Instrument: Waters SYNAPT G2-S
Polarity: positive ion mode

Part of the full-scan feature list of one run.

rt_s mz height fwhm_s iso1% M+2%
992 752.237 1.5e3 91 - -
992 512.414 1.2e3 234 - -
992 309.190 7.5e2 78 - -
992 224.165 7.4e2 29 - -
992 837.611 6.7e2 98 - -
992 804.636 6.1e2 41 - -
992 325.211 5.5e2 32 - -
992 495.263 5.4e2 37 - -
992 744.548 4.5e2 32 - -
992 401.986 4.3e2 34 - -
997 696.647 1.5e3 49 46 -
997 787.593 1.5e3 49 - -
997 723.521 1.0e3 29 - -
997 607.555 8.2e2 32 - -
997 391.338 6.3e2 37 - -
997 103.076 6.1e2 205 - -
997 754.687 4.2e2 24 - -
1001 551.630 5.5e3 139 25 -
1001 763.215 3.8e3 243 - -
1001 837.230 3.3e3 83 - -
1001 843.693 1.4e3 37 - -
1001 556.438 1.2e3 115 - -
1001 794.714 1.0e3 71 63 -
1001 465.344 7.6e2 95 - -
1001 207.149 5.3e2 20 - -
1001 388.253 5.0e2 29 - -
1001 445.263 4.7e2 44 - -
1005 848.773 1.9e3 49 - -
1005 764.537 1.4e3 70 - -
1005 346.313 9.5e2 44 - -
1005 427.386 7.4e2 36 - -
1005 774.593 7.3e2 46 - -
1005 801.610 6.9e2 42 - -
1005 284.294 6.5e2 91 - -
1005 793.708 6.4e2 36 - -
1005 649.607 6.3e2 42 - -
1005 781.138 5.8e2 16 - -
1005 565.555 5.2e2 32 - -
1009 505.101 1.4e3 25 - -
1009 539.162 1.2e3 78 - -
